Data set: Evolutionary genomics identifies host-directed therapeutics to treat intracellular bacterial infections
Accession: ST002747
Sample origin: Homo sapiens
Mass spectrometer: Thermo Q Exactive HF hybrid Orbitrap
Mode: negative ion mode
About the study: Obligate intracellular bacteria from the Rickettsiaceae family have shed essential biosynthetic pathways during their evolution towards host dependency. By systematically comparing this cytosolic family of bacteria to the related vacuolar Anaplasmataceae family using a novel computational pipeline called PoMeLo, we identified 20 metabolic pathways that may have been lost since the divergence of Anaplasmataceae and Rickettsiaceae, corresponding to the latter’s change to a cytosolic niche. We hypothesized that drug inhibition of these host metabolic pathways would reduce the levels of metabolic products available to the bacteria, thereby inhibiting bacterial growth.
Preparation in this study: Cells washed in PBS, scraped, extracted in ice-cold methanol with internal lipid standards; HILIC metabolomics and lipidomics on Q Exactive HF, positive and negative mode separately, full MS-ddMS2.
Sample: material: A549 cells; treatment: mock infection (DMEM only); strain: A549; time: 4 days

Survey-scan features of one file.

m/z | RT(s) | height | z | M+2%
711.574 | 515 | 2.2e5 | - | -
672.609 | 515 | 1.7e5 | - | -
694.665 | 515 | 4.5e5 | - | -
792.620 | 515 | 2.9e5 | 1 | -
716.670 | 515 | 2.1e5 | - | -
682.637 | 515 | 2.0e5 | 1 | -
939.644 | 515 | 1.8e5 | - | -
668.614 | 516 | 8.5e5 | - | -
834.630 | 516 | 7.8e5 | 1 | 26
1040.800 | 516 | 4.9e5 | 1 | -
1445.948 | 516 | 4.0e5 | - | -
722.604 | 516 | 2.8e5 | - | -
1405.918 | 516 | 2.0e5 | - | -
669.617 | 516 | 1.5e6 | 1 | 18
758.679 | 516 | 6.4e5 | 1 | -
706.637 | 516 | 2.8e5 | - | -
913.628 | 517 | 3.4e5 | - | -
642.597 | 517 | 2.9e5 | - | -
761.630 | 517 | 4.5e5 | - | -
747.615 | 517 | 3.7e5 | 1 | -
654.633 | 517 | 2.1e5 | - | -
891.643 | 517 | 2.0e5 | 1 | -
799.400 | 517 | 1.7e5 | - | -
1039.796 | 518 | 6.8e5 | - | -
922.403 | 518 | 5.0e5 | 1 | 30
800.395 | 518 | 2.4e5 | - | -
901.711 | 518 | 1.2e6 | 1 | -
910.654 | 518 | 1.0e6 | 1 | -
1383.935 | 518 | 8.5e5 | 1 | 41
874.693 | 518 | 5.5e5 | 1 | 47
896.638 | 518 | 4.4e5 | 1 | -
992.656 | 518 | 2.3e5 | 1 | -
881.723 | 518 | 2.3e5 | - | -
1361.266 | 518 | 1.9e5 | - | -
652.626 | 519 | 1.4e6 | 1 | -
884.722 | 519 | 1.4e6 | 1 | 18
674.645 | 519 | 7.1e5 | - | -
1478.286 | 519 | 4.4e5 | 1 | -
725.650 | 519 | 4.0e5 | - | -
966.723 | 519 | 3.0e5 | 1 | -
